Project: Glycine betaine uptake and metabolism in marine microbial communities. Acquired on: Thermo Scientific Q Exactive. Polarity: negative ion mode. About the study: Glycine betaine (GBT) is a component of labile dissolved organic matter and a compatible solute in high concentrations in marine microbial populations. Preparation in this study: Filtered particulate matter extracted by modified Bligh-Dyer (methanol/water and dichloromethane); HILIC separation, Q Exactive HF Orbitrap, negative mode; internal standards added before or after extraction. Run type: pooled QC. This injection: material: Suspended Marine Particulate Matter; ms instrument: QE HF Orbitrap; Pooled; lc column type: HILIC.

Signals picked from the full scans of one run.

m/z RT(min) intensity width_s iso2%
178.081 4.87 1.4e5 16 -
325.185 4.87 1.2e5 9 -
145.051 4.88 6.6e5 8 -
110.035 4.88 2.3e5 9 -
193.050 4.88 2.2e5 84 -
102.055 4.90 1.7e5 27 -
137.940 4.90 1.4e5 17 -
92.024 4.91 7.4e5 8 -
186.078 4.91 3.3e5 7 -
118.040 4.91 2.4e5 11 -
61.010 4.91 2.0e5 11 -
239.140 4.91 1.5e5 7 -
80.011 4.93 2.1e5 36 -
61.027 4.95 3.5e5 13 -
227.202 4.95 1.2e5 25 -
61.036 4.96 3.9e5 16 -
73.028 4.96 3.9e5 47 -
228.932 4.96 2.5e5 22 -
74.990 4.98 1.7e5 8 -
172.957 4.98 1.0e5 7 -
87.019 4.98 1.0e5 8 -
227.997 5.01 2.0e5 21 -
72.008 5.04 1.3e5 9 -
81.045 5.07 1.5e5 11 -
114.935 5.09 5.8e5 24 -
180.093 5.09 2.7e5 38 -
105.045 5.09 2.3e5 21 -
194.905 5.09 2.2e5 46 -
92.024 5.09 2.1e5 8 -
123.901 5.09 1.8e5 4 -
112.998 5.09 1.6e5 7 -
99.019 5.09 1.6e5 10 -
148.051 5.10 1.5e5 7 -
120.056 5.12 3.0e5 11 -
130.040 5.12 3.0e5 14 -
171.067 5.12 2.3e5 7 -
109.040 5.13 6.7e5 10 -
311.169 5.13 1.8e5 177 -
111.055 5.13 1.3e5 10 -
61.027 5.15 3.2e5 13 -
100.039 5.17 1.1e5 9 -
88.003 5.18 1.0e5 5 -
61.017 5.20 7.9e5 22 -
61.010 5.20 2.0e5 7 -
92.049 5.20 1.5e5 17 -
325.185 5.20 1.4e5 13 -
95.983 5.21 1.9e5 30 -
261.097 5.24 1.8e5 12 -
157.051 5.28 1.0e5 7 -
60.979 5.29 2.8e5 9 -
111.055 5.31 2.5e5 6 -
61.002 5.34 7.9e5 5 -
145.051 5.34 2.8e5 8 -
228.000 5.34 2.0e5 21 -
123.901 5.34 1.3e5 27 -
60.870 5.35 6.7e5 24 -
87.008 5.35 1.2e5 16 -
102.055 5.35 1.1e5 33 -
72.008 5.37 1.2e5 7 -
61.027 5.38 3.0e5 10 -
112.998 5.38 1.2e5 11 -
134.046 5.40 4.9e5 24 -
137.940 5.41 1.3e5 33 -
94.029 5.41 1.2e5 15 -
114.935 5.43 5.3e5 13 -
61.010 5.45 1.6e5 6 -
90.970 5.45 9.5e4 12 -
183.974 5.46 5.1e5 23 -
61.006 5.49 2.0e5 9 -
147.067 5.51 2.4e5 12 -
92.049 5.51 1.8e5 18 -
175.062 5.51 1.6e5 5 -
239.140 5.51 1.3e5 19 -
72.008 5.52 1.2e5 8 -
112.998 5.52 1.1e5 6 -
112.985 5.52 1.0e5 6 -
100.039 5.52 9.3e4 14 -
89.023 5.54 6.4e5 13 -
154.087 5.54 1.4e5 24 -
162.959 5.55 2.3e5 73 -
227.998 5.55 1.9e5 18 -
114.935 5.57 6.2e5 16 -
92.024 5.57 4.9e5 4 -
68.013 5.57 3.0e5 22 -
114.019 5.57 2.0e5 57 -
124.051 5.57 1.8e5 22 -
141.000 5.60 1.4e5 12 -
336.328 5.60 1.0e5 8 -
61.998 5.61 2.1e5 4 -
80.916 5.61 1.2e5 19 -
145.051 5.63 5.9e5 4 -
120.056 5.63 5.0e5 4 -
130.040 5.63 3.6e5 19 -
164.035 5.65 2.3e5 19 -
115.039 5.65 1.5e5 7 -
227.202 5.65 1.3e5 11 -
60.957 5.66 3.5e5 34 -
61.027 5.66 3.4e5 13 -
61.017 5.68 5.7e5 9 -
325.185 5.68 1.3e5 22 -
180.957 5.69 1.4e5 6 -
89.023 5.71 7.3e5 26 -
145.051 5.71 6.7e5 4 -
92.024 5.71 6.4e5 5 -
121.051 5.71 4.0e5 3 -
107.043 5.71 3.9e5 4 -
82.029 5.71 3.8e5 6 -
111.055 5.71 3.7e5 5 -
138.066 5.71 3.2e5 7 -
150.066 5.71 3.2e5 21 -
95.024 5.71 2.7e5 9 -
87.008 5.71 1.1e5 6 -
129.091 5.74 1.4e5 26 -
227.995 5.75 2.2e5 29 -
92.024 5.79 4.9e5 5 -
163.062 5.79 4.5e5 7 -
99.019 5.79 2.9e5 30 -
188.939 5.80 1.9e5 40 -
90.970 5.80 1.1e5 7 -
114.935 5.82 7.1e5 11 -
172.007 5.83 2.0e5 19 -
122.967 5.83 1.6e5 30 -
61.009 5.85 1.7e5 5 -
100.039 5.85 1.1e5 12 -
336.327 5.85 1.1e5 5 -
112.998 5.86 8.7e4 7 -
91.029 5.88 7.8e5 4 -
65.013 5.88 6.3e5 5 -
92.024 5.88 5.5e5 5 -
145.051 5.88 5.3e5 4 -
136.051 5.88 3.8e5 10 -
148.051 5.88 3.6e5 8 -
150.066 5.88 3.1e5 17 -
134.035 5.88 3.0e5 3 -
124.051 5.88 2.6e5 6 -
154.087 5.88 1.3e5 15 -
141.001 5.88 8.3e4 7 -
61.004 5.89 2.7e5 17 -
60.957 5.91 2.9e5 13 -
114.019 5.94 1.7e5 6 -
115.039 5.94 1.4e5 8 -
114.935 5.97 5.5e5 7 -
171.067 5.97 4.1e5 7 -
130.040 5.97 4.0e5 6 -
92.049 5.99 1.5e5 18 -
61.036 6.00 2.7e5 6 -
227.202 6.02 1.8e5 16 -
60.974 6.03 1.8e5 25 -
61.010 6.03 1.8e5 22 -
72.008 6.03 1.4e5 10 -
82.040 6.05 6.3e5 9 -
61.027 6.05 3.1e5 43 -
107.043 6.05 2.6e5 8 -
227.992 6.05 2.1e5 49 -
120.056 6.06 5.2e5 12 -
111.019 6.06 1.5e5 24 -
96.056 6.06 1.1e5 6 -
65.997 6.08 1.7e5 7 -
325.185 6.09 1.2e5 33 -
121.051 6.11 5.0e5 6 -
163.062 6.11 4.4e5 11 -
81.045 6.11 3.9e5 4 -
186.078 6.11 2.8e5 18 -
68.013 6.11 2.6e5 22 -
147.067 6.11 2.6e5 5 -
122.035 6.11 2.2e5 5 -
124.051 6.11 1.8e5 10 -
162.067 6.11 1.6e5 8 -
114.935 6.12 6.3e5 7 -
227.995 6.12 1.7e5 4 -
95.979 6.12 1.6e5 115 -
92.049 6.15 1.2e5 24 -
80.916 6.17 9.4e4 5 -
60.870 6.18 7.1e5 5 -
87.008 6.18 1.2e5 14 -
139.058 6.21 3.4e5 21 -
154.087 6.21 1.4e5 15 -
141.001 6.21 1.3e5 34 -
336.328 6.21 9.8e4 13 -
76.969 6.23 2.7e5 69 -
560.877 6.23 1.3e5 21 -
114.935 6.24 5.4e5 5 -
111.019 6.24 1.1e5 6 -
188.939 6.26 1.4e5 15 -
293.176 6.27 4.1e5 49 -
227.202 6.27 1.5e5 35 -
96.976 6.27 1.2e5 14 -
131.035 6.29 1.7e5 14 -
138.066 6.29 1.5e5 11 -
123.901 6.30 1.5e5 24 -
114.935 6.32 5.6e5 6 -
60.978 6.32 2.1e5 19 -
107.024 6.33 1.3e5 15 -
219.044 6.33 9.6e4 11 -
109.040 6.35 7.0e5 13 -
91.029 6.35 5.5e5 9 -
82.029 6.35 3.8e5 5 -
123.055 6.35 3.0e5 7 -
110.035 6.35 1.4e5 13 -
100.039 6.35 1.3e5 5 -
